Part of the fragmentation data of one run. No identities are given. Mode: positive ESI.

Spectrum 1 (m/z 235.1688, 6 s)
217.251 = 1000 | 179.101 = 932 | 174.994 = 421 | 164.898 = 409 | 178.117 = 376 | 218.238 = 371 | 189.026 = 350 | 161.015 = 316 | 170.823 = 295 | 153.160 = 283 | 151.045 = 273 | 135.082 = 237 | 121.997 = 229 | 198.963 = 227

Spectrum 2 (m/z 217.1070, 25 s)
154.951 = 1000 | 172.841 = 837 | 199.016 = 353 | 175.973 = 138 | 157.017 = 130 | 200.149 = 124 | 174.887 = 122 | 135.046 = 120 | 208.175 = 103 | 114.940 = 87 | 110.971 = 50 | 144.067 = 49 | 185.140 = 48 | 128.969 = 42

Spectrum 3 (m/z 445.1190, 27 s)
429.081 = 1000 | 341.049 = 132 | 427.774 = 132 | 361.075 = 65 | 414.787 = 40

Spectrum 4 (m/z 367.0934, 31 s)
309.108 = 1000 | 340.141 = 268 | 349.321 = 228 | 307.160 = 181 | 326.085 = 117 | 350.319 = 90 | 263.133 = 78 | 257.234 = 70 | 321.797 = 70 | 243.853 = 68 | 325.252 = 65 | 97.009 = 57 | 282.954 = 51 | 141.028 = 51

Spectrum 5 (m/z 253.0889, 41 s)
235.220 = 1000 | 217.173 = 265 | 211.155 = 181 | 141.103 = 172 | 176.941 = 145 | 195.015 = 138 | 175.051 = 129 | 125.053 = 121 | 207.242 = 113 | 152.912 = 109 | 209.240 = 101 | 192.964 = 98 | 171.038 = 97 | 123.104 = 93

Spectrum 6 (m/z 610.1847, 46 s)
355.070 = 1000 | 221.084 = 265 | 285.010 = 198 | 281.050 = 170 | 400.985 = 142 | 149.045 = 136 | 299.061 = 115 | 418.993 = 109 | 266.998 = 106 | 523.641 = 71 | 324.750 = 69 | 208.102 = 67 | 302.907 = 64 | 141.179 = 64

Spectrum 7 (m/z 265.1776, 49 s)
206.088 = 1000 | 247.187 = 625 | 207.203 = 156 | 191.201 = 70 | 151.155 = 69 | 180.154 = 62 | 237.129 = 62 | 122.975 = 58 | 145.161 = 56 | 163.192 = 48 | 229.177 = 47 | 109.132 = 43 | 94.924 = 41

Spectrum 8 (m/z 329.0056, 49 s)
252.980 = 1000 | 251.095 = 374 | 311.275 = 225 | 174.902 = 135 | 177.155 = 89 | 254.314 = 80 | 255.096 = 78 | 227.223 = 77 | 271.161 = 76 | 246.955 = 71 | 183.098 = 63 | 283.356 = 56 | 269.245 = 47 | 187.060 = 42

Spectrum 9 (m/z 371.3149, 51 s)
259.150 = 1000 | 241.125 = 569 | 128.938 = 484 | 146.988 = 266 | 110.924 = 212 | 352.903 = 201 | 355.143 = 159 | 313.087 = 122 | 310.925 = 111 | 331.171 = 110 | 176.966 = 91 | 353.785 = 75 | 300.006 = 65 | 307.798 = 48

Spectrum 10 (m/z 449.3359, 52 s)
431.173 = 1000 | 432.290 = 474 | 433.182 = 323 | 389.210 = 199 | 364.714 = 188 | 418.236 = 176 | 391.157 = 164 | 291.318 = 156 | 393.055 = 129 | 403.318 = 119 | 421.257 = 117 | 359.931 = 108 | 387.009 = 100 | 351.354 = 92

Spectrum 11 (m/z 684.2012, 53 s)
429.160 = 1000 | 355.096 = 310 | 340.999 = 299 | 666.688 = 138 | 295.072 = 96 | 469.284 = 96 | 281.277 = 65 | 358.861 = 59 | 586.726 = 54 | 551.854 = 45 | 641.013 = 45 | 602.880 = 44

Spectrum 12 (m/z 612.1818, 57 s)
357.122 = 1000 | 355.113 = 577 | 356.124 = 354 | 594.359 = 306 | 568.211 = 247 | 551.974 = 147 | 553.255 = 141 | 525.293 = 127 | 582.106 = 105 | 371.026 = 105 | 526.984 = 95 | 541.139 = 91 | 505.482 = 78 | 269.134 = 78

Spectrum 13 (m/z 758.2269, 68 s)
503.076 = 1000 | 429.123 = 873 | 281.069 = 812 | 415.151 = 153 | 582.097 = 143 | 300.353 = 116 | 718.348 = 104 | 740.246 = 95 | 305.309 = 92 | 340.181 = 87 | 698.426 = 81 | 686.836 = 79 | 519.250 = 78 | 355.005 = 74

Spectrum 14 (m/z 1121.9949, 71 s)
1069.319 = 1000 | 1050.623 = 824 | 1079.710 = 663 | 1060.163 = 622 | 1080.549 = 515 | 1095.954 = 483 | 1078.113 = 418 | 967.637 = 411 | 1028.190 = 409 | 1103.639 = 214

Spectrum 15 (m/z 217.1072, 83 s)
173.134 = 1000 | 154.948 = 867 | 199.222 = 707 | 176.028 = 444 | 156.958 = 282 | 158.112 = 259 | 182.165 = 107 | 111.040 = 106 | 83.077 = 67 | 173.946 = 65 | 129.086 = 42

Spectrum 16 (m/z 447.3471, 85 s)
289.219 = 1000 | 431.258 = 872 | 141.057 = 720 | 307.102 = 522 | 99.100 = 294 | 429.138 = 274 | 288.316 = 172 | 149.022 = 145 | 387.154 = 121 | 430.298 = 117 | 402.863 = 104 | 343.119 = 92 | 421.275 = 85 | 388.213 = 82

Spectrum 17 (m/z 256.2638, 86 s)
239.214 = 1000 | 238.187 = 507 | 213.970 = 187 | 142.083 = 183 | 197.202 = 172 | 215.942 = 166 | 226.027 = 159 | 171.174 = 98 | 243.271 = 82 | 203.171 = 76 | 196.045 = 62 | 182.087 = 60 | 113.081 = 59 | 121.155 = 59

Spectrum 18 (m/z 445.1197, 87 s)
429.096 = 1000 | 341.094 = 166 | 436.731 = 126 | 384.893 = 64 | 426.918 = 63 | 400.994 = 46 | 359.125 = 42

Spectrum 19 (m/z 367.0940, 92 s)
309.150 = 1000 | 348.986 = 343 | 340.199 = 327 | 323.191 = 173 | 349.696 = 127 | 155.021 = 108 | 325.020 = 101 | 350.308 = 90 | 149.060 = 89 | 265.233 = 81 | 223.051 = 75 | 331.257 = 75 | 311.364 = 73 | 358.872 = 69

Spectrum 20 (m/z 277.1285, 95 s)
259.135 = 1000 | 203.070 = 328 | 236.796 = 161 | 83.085 = 146 | 235.909 = 139 | 135.145 = 129 | 241.215 = 125 | 235.040 = 117 | 231.178 = 108 | 173.076 = 99 | 155.072 = 84 | 220.972 = 67 | 150.914 = 65 | 216.930 = 57

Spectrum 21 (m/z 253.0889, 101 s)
235.193 = 1000 | 195.043 = 542 | 197.106 = 384 | 135.012 = 274 | 193.028 = 272 | 181.114 = 270 | 217.230 = 238 | 58.980 = 187 | 151.085 = 184 | 138.135 = 180 | 175.165 = 172 | 189.018 = 167 | 196.197 = 136 | 111.145 = 135

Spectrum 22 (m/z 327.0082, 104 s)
250.943 = 1000 | 174.964 = 198 | 309.337 = 139 | 267.021 = 98 | 221.176 = 68 | 210.102 = 41

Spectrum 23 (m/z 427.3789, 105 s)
269.173 = 1000 | 128.986 = 337 | 315.310 = 323 | 185.066 = 162 | 287.128 = 149 | 409.308 = 107 | 110.982 = 97 | 297.247 = 77 | 267.988 = 66 | 203.163 = 48 | 345.054 = 48 | 328.949 = 44

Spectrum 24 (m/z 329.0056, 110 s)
253.010 = 1000 | 250.978 = 492 | 311.045 = 281 | 174.977 = 135 | 312.361 = 102 | 187.050 = 91 | 269.137 = 88 | 311.683 = 85 | 209.087 = 79 | 177.085 = 73 | 284.891 = 69 | 247.047 = 67 | 128.947 = 56 | 285.755 = 42

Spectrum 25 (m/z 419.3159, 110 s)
127.116 = 1000 | 292.999 = 922 | 275.103 = 747 | 401.116 = 710 | 402.327 = 463 | 84.989 = 448 | 148.943 = 403 | 359.013 = 320 | 383.139 = 228 | 335.058 = 178 | 262.222 = 177 | 263.182 = 150 | 183.151 = 120 | 208.012 = 114

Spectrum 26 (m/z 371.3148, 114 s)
259.256 = 1000 | 241.197 = 964 | 128.929 = 934 | 146.978 = 376 | 355.244 = 329 | 353.403 = 329 | 110.970 = 235 | 354.270 = 210 | 268.291 = 180 | 362.869 = 171 | 336.167 = 94 | 177.125 = 91 | 195.017 = 89 | 314.184 = 84

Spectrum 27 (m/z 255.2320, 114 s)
237.165 = 1000 | 219.129 = 186 | 238.184 = 115 | 195.167 = 110 | 213.105 = 70 | 180.963 = 68 | 179.073 = 56 | 163.079 = 50 | 208.977 = 49 | 111.048 = 43 | 198.180 = 40

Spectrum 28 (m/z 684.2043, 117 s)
429.148 = 1000 | 341.122 = 156 | 355.122 = 145 | 666.951 = 124 | 445.268 = 122 | 243.055 = 101 | 511.540 = 58 | 594.045 = 53 | 519.768 = 43 | 665.882 = 40

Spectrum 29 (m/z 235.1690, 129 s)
217.136 = 1000 | 189.197 = 330 | 193.038 = 239 | 121.009 = 223 | 179.081 = 174 | 134.856 = 115 | 175.114 = 108 | 151.005 = 93 | 138.163 = 92 | 130.011 = 79 | 176.023 = 78 | 190.929 = 72 | 206.951 = 71 | 122.995 = 46

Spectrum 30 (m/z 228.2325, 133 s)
211.181 = 1000 | 193.054 = 884 | 186.962 = 849 | 175.213 = 581 | 154.022 = 483 | 88.090 = 473 | 182.115 = 443 | 186.078 = 435 | 113.135 = 415 | 144.161 = 294 | 152.041 = 254 | 149.175 = 206 | 160.052 = 194 | 107.898 = 166

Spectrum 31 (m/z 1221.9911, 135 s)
1212.367 = 1000 | 1203.475 = 816 | 1085.896 = 429 | 1097.580 = 250 | 799.948 = 223

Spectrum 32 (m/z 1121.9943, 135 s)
925.590 = 1000 | 1103.933 = 894 | 1024.474 = 567 | 760.204 = 265 | 738.342 = 261 | 838.095 = 213 | 591.059 = 169

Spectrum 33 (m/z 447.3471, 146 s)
289.206 = 1000 | 431.213 = 810 | 307.245 = 596 | 141.121 = 422 | 149.008 = 298 | 99.096 = 290 | 429.287 = 283 | 430.429 = 194 | 364.884 = 132 | 406.133 = 86 | 389.186 = 70 | 404.189 = 68 | 358.109 = 64 | 432.443 = 64

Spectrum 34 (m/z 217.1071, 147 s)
199.090 = 1000 | 155.091 = 883 | 176.039 = 649 | 173.099 = 376 | 189.188 = 208 | 157.106 = 207 | 157.992 = 203 | 111.007 = 199 | 155.844 = 151 | 175.074 = 123 | 116.963 = 72

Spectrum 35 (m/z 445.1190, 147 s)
429.196 = 1000 | 427.017 = 155 | 341.134 = 139 | 385.034 = 87 | 428.153 = 86 | 437.003 = 71 | 385.913 = 51

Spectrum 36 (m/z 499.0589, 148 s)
489.581 = 1000 | 482.348 = 898 | 298.354 = 810 | 481.247 = 781 | 312.370 = 693 | 461.314 = 479 | 337.345 = 460 | 366.138 = 440 | 451.103 = 420 | 487.897 = 417 | 463.315 = 362 | 327.009 = 323 | 414.185 = 320 | 477.337 = 304

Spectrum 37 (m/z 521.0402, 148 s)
502.989 = 1000 | 504.237 = 979 | 435.909 = 211 | 359.140 = 166 | 375.962 = 154 | 455.033 = 139 | 458.150 = 121 | 476.893 = 116 | 326.771 = 112 | 460.891 = 107 | 316.270 = 104 | 485.267 = 101 | 407.448 = 94 | 448.877 = 94

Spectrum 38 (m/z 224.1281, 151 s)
165.062 = 1000 | 168.121 = 813 | 182.116 = 804 | 166.073 = 545 | 164.172 = 455 | 141.118 = 405 | 134.118 = 376 | 60.076 = 147 | 92.093 = 100

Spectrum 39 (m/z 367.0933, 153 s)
308.991 = 1000 | 340.059 = 567 | 348.998 = 464 | 331.342 = 129 | 267.099 = 121 | 350.050 = 109 | 249.220 = 94 | 268.834 = 78 | 277.088 = 72 | 202.134 = 67 | 323.062 = 66 | 307.324 = 50 | 149.193 = 50 | 279.935 = 49

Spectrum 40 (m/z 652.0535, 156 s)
448.986 = 1000 | 635.668 = 326 | 607.987 = 213 | 369.169 = 178 | 634.553 = 131 | 555.775 = 124 | 577.476 = 96 | 346.025 = 92 | 642.978 = 67 | 608.801 = 64 | 592.212 = 52

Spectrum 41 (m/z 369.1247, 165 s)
160.026 = 1000 | 161.014 = 679 | 162.002 = 558 | 336.161 = 224 | 208.083 = 198 | 209.099 = 181 | 337.138 = 133 | 233.051 = 52 | 114.018 = 50

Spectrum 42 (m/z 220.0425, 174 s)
202.059 = 1000 | 178.000 = 585 | 161.122 = 427 | 179.036 = 367 | 136.028 = 264 | 163.117 = 258 | 57.078 = 249 | 190.815 = 177 | 105.078 = 172 | 137.121 = 167 | 184.075 = 103 | 119.985 = 66 | 164.149 = 64 | 82.105 = 53

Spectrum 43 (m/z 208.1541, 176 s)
90.005 = 1000 | 176.013 = 744 | 150.107 = 533 | 146.120 = 441 | 88.094 = 149 | 70.082 = 148 | 190.105 = 103 | 180.218 = 95 | 132.072 = 95 | 165.119 = 81 | 191.099 = 69 | 126.051 = 64 | 96.035 = 57 | 147.038 = 45

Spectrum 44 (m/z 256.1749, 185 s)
239.117 = 1000 | 196.130 = 452 | 238.146 = 405 | 174.063 = 160 | 195.110 = 81 | 224.187 = 58 | 193.090 = 52 | 221.105 = 44

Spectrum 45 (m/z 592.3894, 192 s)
133.086 = 1000 | 140.069 = 247 | 99.080 = 237 | 99.044 = 229 | 143.107 = 175 | 177.112 = 138 | 128.954 = 116 | 355.922 = 72 | 574.392 = 70 | 249.191 = 66 | 253.143 = 64 | 255.123 = 64 | 346.707 = 61 | 335.025 = 61

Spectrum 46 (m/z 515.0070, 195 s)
186.996 = 1000 | 268.999 = 500 | 104.992 = 312

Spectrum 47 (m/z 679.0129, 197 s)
268.999 = 1000 | 186.996 = 456 | 104.992 = 107

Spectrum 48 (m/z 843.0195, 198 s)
761.082 = 1000 | 679.324 = 976 | 755.753 = 901 | 678.660 = 618 | 677.579 = 512 | 819.819 = 495 | 825.723 = 480 | 515.055 = 473 | 741.505 = 379 | 669.654 = 330 | 763.159 = 329 | 713.347 = 296 | 268.992 = 295 | 798.669 = 275

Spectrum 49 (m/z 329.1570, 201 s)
329.157 = 1000 | 255.121 = 620 | 197.079 = 306 | 181.084 = 250 | 98.984 = 244 | 183.063 = 227 | 137.057 = 214 | 123.042 = 170 | 226.886 = 146 | 195.099 = 121 | 186.912 = 114 | 164.921 = 76 | 128.954 = 57 | 176.066 = 45

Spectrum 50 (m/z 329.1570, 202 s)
255.111 = 1000 | 197.136 = 356 | 253.051 = 331 | 251.075 = 271 | 183.009 = 213 | 137.036 = 211 | 181.138 = 162 | 195.126 = 138 | 311.113 = 121 | 122.979 = 119 | 269.059 = 75 | 138.057 = 75 | 176.065 = 65 | 175.010 = 60

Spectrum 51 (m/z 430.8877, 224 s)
320.892 = 1000 | 413.251 = 561 | 318.977 = 519 | 327.271 = 231 | 208.911 = 181 | 342.085 = 159 | 343.038 = 136 | 421.709 = 123 | 414.349 = 103 | 395.387 = 73 | 412.103 = 64 | 385.223 = 63 | 210.949 = 60 | 341.079 = 51

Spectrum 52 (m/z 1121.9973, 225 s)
1068.671 = 1000 | 1056.948 = 594 | 1019.115 = 582 | 1082.414 = 579 | 1036.499 = 489 | 664.521 = 488 | 982.199 = 471 | 1091.137 = 439 | 750.000 = 421 | 784.101 = 413 | 990.775 = 365 | 1053.561 = 326 | 1046.217 = 282 | 1104.779 = 280

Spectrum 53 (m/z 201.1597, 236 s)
73.987 = 1000 | 138.022 = 508 | 156.151 = 377 | 168.162 = 332 | 183.058 = 285 | 184.143 = 188 | 123.048 = 154 | 101.956 = 136 | 173.056 = 95 | 170.996 = 85 | 159.989 = 78 | 154.096 = 66 | 155.110 = 52 | 114.024 = 41

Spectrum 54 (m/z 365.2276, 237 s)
347.286 = 1000 | 262.167 = 319 | 307.136 = 309 | 356.300 = 228 | 303.819 = 215 | 348.154 = 192 | 151.066 = 181 | 207.178 = 179 | 252.238 = 178 | 237.224 = 143 | 289.216 = 139 | 309.259 = 125 | 185.004 = 122 | 233.095 = 121

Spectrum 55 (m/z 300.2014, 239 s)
283.153 = 1000 | 253.187 = 147 | 282.272 = 142 | 255.190 = 89 | 99.056 = 52 | 213.070 = 50 | 251.157 = 48 | 200.208 = 41

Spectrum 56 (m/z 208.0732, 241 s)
180.100 = 1000 | 190.141 = 357 | 125.979 = 268 | 150.097 = 132 | 163.172 = 90 | 124.000 = 70 | 146.079 = 49 | 114.069 = 42

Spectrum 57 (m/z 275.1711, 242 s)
128.953 = 1000 | 140.144 = 676 | 197.118 = 296 | 128.833 = 245 | 124.916 = 218 | 137.057 = 213 | 165.872 = 213

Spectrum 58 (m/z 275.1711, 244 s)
59.072 = 1000 | 258.173 = 180 | 257.214 = 173 | 247.119 = 54 | 214.909 = 50 | 240.147 = 41

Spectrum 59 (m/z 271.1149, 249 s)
197.040 = 1000 | 138.948 = 338 | 253.141 = 302 | 225.062 = 279 | 136.930 = 233 | 122.945 = 185 | 156.045 = 182 | 183.058 = 126 | 113.109 = 123 | 181.127 = 103 | 254.188 = 100 | 239.138 = 86 | 124.953 = 80 | 171.069 = 74

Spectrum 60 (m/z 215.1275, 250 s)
96.982 = 1000 | 123.016 = 533 | 197.166 = 328 | 74.092 = 182 | 121.012 = 177 | 154.986 = 165 | 181.147 = 163 | 156.116 = 125 | 157.022 = 119 | 138.067 = 94 | 187.095 = 94 | 166.962 = 93 | 198.054 = 90 | 100.978 = 78

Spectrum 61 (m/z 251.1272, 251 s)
251.126 = 1000 | 233.117 = 585 | 205.123 = 221 | 193.084 = 161 | 149.060 = 97 | 123.081 = 37 | 117.091 = 26

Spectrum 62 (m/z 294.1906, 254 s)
231.123 = 1000 | 276.211 = 868 | 236.165 = 737 | 101.032 = 567 | 123.050 = 378 | 277.193 = 326 | 181.127 = 251 | 220.123 = 236 | 131.017 = 235 | 99.017 = 227 | 121.129 = 193 | 235.117 = 170 | 140.079 = 127 | 259.112 = 119

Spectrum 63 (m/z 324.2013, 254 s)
267.122 = 1000 | 128.954 = 881 | 140.144 = 691 | 153.142 = 610 | 265.141 = 576 | 209.078 = 550 | 169.929 = 549 | 188.852 = 538 | 137.150 = 527

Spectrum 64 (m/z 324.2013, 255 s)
306.304 = 1000 | 307.288 = 772 | 289.211 = 552 | 193.099 = 324 | 251.213 = 315 | 195.156 = 295 | 209.008 = 270 | 207.128 = 267 | 237.204 = 239 | 305.245 = 198 | 236.222 = 151 | 248.279 = 137 | 141.022 = 134 | 133.081 = 133

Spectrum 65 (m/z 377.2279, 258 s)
359.239 = 1000 | 295.247 = 249 | 314.262 = 189 | 360.371 = 174 | 319.218 = 173 | 271.301 = 152 | 341.075 = 150 | 315.281 = 136 | 318.010 = 135 | 349.764 = 99 | 181.101 = 90 | 296.111 = 89 | 219.155 = 75 | 292.106 = 72

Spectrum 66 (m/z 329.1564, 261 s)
255.070 = 1000 | 197.007 = 429 | 136.950 = 257 | 182.972 = 213 | 195.041 = 212 | 180.981 = 166 | 122.937 = 143 | 269.099 = 92 | 252.986 = 78 | 311.139 = 74 | 239.005 = 69 | 139.013 = 63 | 237.177 = 57

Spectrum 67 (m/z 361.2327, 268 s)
343.179 = 1000 | 255.186 = 808 | 211.193 = 496 | 155.043 = 475 | 123.049 = 466 | 269.217 = 333 | 287.179 = 320 | 243.050 = 308 | 271.214 = 308 | 183.054 = 273 | 319.301 = 268 | 139.021 = 258 | 298.255 = 239 | 303.169 = 237

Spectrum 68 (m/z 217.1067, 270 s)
173.023 = 1000 | 199.051 = 938 | 155.003 = 793 | 175.136 = 153 | 157.099 = 87 | 111.059 = 84 | 128.943 = 56 | 161.021 = 50

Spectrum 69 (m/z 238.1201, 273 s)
156.086 = 1000 | 180.035 = 368 | 220.197 = 101

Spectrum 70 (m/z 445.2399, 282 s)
371.202 = 1000 | 195.015 = 626 | 429.064 = 541 | 253.122 = 517 | 311.171 = 433 | 313.234 = 366 | 385.383 = 288 | 181.028 = 278 | 239.118 = 151 | 255.130 = 146 | 137.006 = 141 | 353.195 = 99 | 427.291 = 93 | 387.199 = 81

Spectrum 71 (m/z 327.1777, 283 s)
250.963 = 1000 | 253.157 = 845 | 197.021 = 611 | 309.287 = 455 | 267.158 = 443 | 174.909 = 289 | 181.099 = 245 | 123.028 = 245 | 195.083 = 237 | 269.131 = 135 | 221.199 = 123 | 239.136 = 118 | 179.136 = 103 | 310.145 = 99

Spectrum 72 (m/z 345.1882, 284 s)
345.188 = 1000 | 139.073 = 630 | 197.115 = 592 | 255.121 = 553 | 123.042 = 419 | 197.079 = 387 | 137.058 = 371 | 181.084 = 356 | 271.152 = 320 | 195.099 = 272 | 213.110 = 261 | 183.063 = 257 | 253.142 = 198 | 313.162 = 173

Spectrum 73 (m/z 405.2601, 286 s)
387.291 = 1000 | 360.312 = 933 | 304.252 = 715 | 388.343 = 682 | 347.024 = 328 | 331.356 = 227 | 349.266 = 188 | 342.303 = 180 | 324.306 = 176 | 303.308 = 160 | 265.120 = 141 | 316.233 = 140 | 322.212 = 139 | 359.310 = 137

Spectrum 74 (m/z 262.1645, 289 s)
149.060 = 1000 | 164.923 = 608 | 148.003 = 531 | 229.898 = 445 | 124.857 = 429 | 126.852 = 338

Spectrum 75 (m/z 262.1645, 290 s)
227.033 = 1000 | 244.225 = 677 | 245.227 = 648 | 127.066 = 378 | 113.093 = 327 | 233.146 = 318 | 185.067 = 259 | 234.222 = 139 | 218.068 = 139 | 99.117 = 131 | 101.079 = 117 | 169.122 = 108 | 188.124 = 95 | 191.085 = 89

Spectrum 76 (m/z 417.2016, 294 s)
329.190 = 1000 | 399.472 = 482 | 343.194 = 375 | 400.344 = 357 | 195.118 = 336 | 269.178 = 317 | 357.293 = 268 | 297.271 = 206 | 122.934 = 197 | 385.336 = 184 | 238.947 = 172 | 139.005 = 172 | 198.029 = 164 | 197.094 = 158

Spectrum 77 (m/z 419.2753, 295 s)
275.108 = 1000 | 401.225 = 759 | 359.163 = 511 | 373.442 = 392 | 293.143 = 390 | 127.082 = 389 | 212.993 = 387 | 402.095 = 385 | 335.207 = 371 | 253.163 = 349 | 255.190 = 334 | 85.087 = 307 | 195.054 = 300 | 287.126 = 246

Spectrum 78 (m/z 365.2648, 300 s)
320.230 = 1000 | 347.323 = 207 | 292.129 = 147 | 307.129 = 92 | 328.933 = 72 | 305.240 = 71

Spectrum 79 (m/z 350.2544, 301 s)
292.225 = 1000 | 332.315 = 476 | 262.326 = 118 | 305.054 = 91 | 123.117 = 89 | 183.139 = 85 | 113.054 = 61 | 316.274 = 50 | 126.999 = 48 | 308.376 = 44 | 206.157 = 43 | 315.287 = 43 | 265.077 = 40

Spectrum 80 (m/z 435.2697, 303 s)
417.210 = 1000 | 389.288 = 864 | 351.183 = 586 | 322.954 = 356 | 391.068 = 257 | 377.289 = 255 | 390.188 = 242 | 324.887 = 235 | 418.360 = 215 | 375.081 = 204 | 305.043 = 195 | 400.402 = 182 | 270.239 = 171 | 292.349 = 169

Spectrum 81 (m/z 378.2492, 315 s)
360.294 = 1000 | 361.316 = 665 | 292.330 = 522 | 293.140 = 395 | 343.286 = 239 | 315.299 = 173 | 204.187 = 141 | 223.122 = 132 | 99.044 = 130 | 169.138 = 127 | 202.252 = 127 | 334.390 = 118 | 350.290 = 112 | 141.096 = 99

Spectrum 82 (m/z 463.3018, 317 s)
446.251 = 1000 | 445.333 = 530 | 405.304 = 390 | 172.161 = 296 | 369.290 = 280 | 171.137 = 195 | 378.279 = 145 | 143.023 = 109 | 195.157 = 103 | 404.225 = 96 | 454.889 = 96 | 400.247 = 94 | 351.289 = 94 | 204.220 = 87

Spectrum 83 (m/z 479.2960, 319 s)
461.379 = 1000 | 421.290 = 201 | 462.393 = 185 | 385.317 = 159 | 435.471 = 115 | 419.371 = 94 | 403.476 = 93 | 470.566 = 91 | 367.297 = 90 | 450.285 = 90 | 432.358 = 89 | 160.085 = 88 | 195.142 = 88 | 393.686 = 83

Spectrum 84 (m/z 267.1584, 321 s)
267.157 = 1000 | 209.117 = 346 | 169.086 = 139 | 224.979 = 98 | 249.148 = 94 | 123.081 = 91 | 140.107 = 82 | 221.154 = 64 | 249.184 = 60 | 231.139 = 43 | 125.096 = 41 | 207.139 = 40 | 203.143 = 39 | 227.926 = 39

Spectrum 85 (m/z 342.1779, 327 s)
325.306 = 1000 | 324.274 = 952 | 307.135 = 302 | 239.131 = 271 | 299.122 = 267 | 227.189 = 266 | 282.277 = 256 | 193.205 = 209 | 100.059 = 208 | 296.323 = 199 | 271.305 = 180 | 197.115 = 177 | 250.232 = 164 | 267.068 = 160

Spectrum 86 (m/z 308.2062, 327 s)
290.176 = 1000 | 266.989 = 695 | 128.953 = 623 | 101.060 = 539 | 290.210 = 515 | 268.894 = 443 | 265.705 = 394 | 109.103 = 330 | 264.255 = 321 | 108.927 = 311 | 185.164 = 301 | 305.017 = 290 | 206.066 = 283 | 214.879 = 272

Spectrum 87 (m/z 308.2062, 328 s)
291.273 = 1000 | 290.219 = 992 | 250.198 = 188 | 280.295 = 168 | 168.159 = 130 | 180.163 = 122 | 184.232 = 103 | 249.312 = 96 | 149.089 = 88 | 251.255 = 87 | 179.091 = 86 | 262.192 = 85 | 236.175 = 85 | 264.225 = 81

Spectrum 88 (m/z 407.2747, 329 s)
305.237 = 1000 | 389.166 = 907 | 304.114 = 519 | 334.280 = 474 | 390.274 = 450 | 361.270 = 314 | 347.186 = 282 | 372.203 = 247 | 362.250 = 226 | 292.252 = 198 | 349.240 = 196 | 398.845 = 166 | 291.177 = 162 | 320.125 = 159

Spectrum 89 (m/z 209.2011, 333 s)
191.070 = 1000 | 122.982 = 446 | 148.966 = 406 | 173.096 = 127 | 135.126 = 111 | 150.994 = 105 | 163.134 = 86 | 167.123 = 85 | 181.158 = 71 | 191.951 = 64 | 113.089 = 61

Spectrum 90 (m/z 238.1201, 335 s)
156.025 = 1000 | 180.020 = 271 | 220.104 = 142 | 195.934 = 60 | 179.079 = 42 | 219.149 = 41

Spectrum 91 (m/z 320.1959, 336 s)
302.166 = 1000 | 303.194 = 817 | 301.295 = 723 | 237.212 = 475 | 195.143 = 195 | 99.082 = 172 | 246.224 = 168 | 125.043 = 157 | 283.298 = 138 | 139.035 = 105 | 207.229 = 99 | 285.187 = 95 | 227.243 = 93 | 292.257 = 85

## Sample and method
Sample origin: Homo sapiens
Acquired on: LTQ Orbitrap Velos
Method: lipidomics, positive mode
Treatment: mock infection
Material: Calu-3 2B4 cells
Time: 0 hours
Dataset: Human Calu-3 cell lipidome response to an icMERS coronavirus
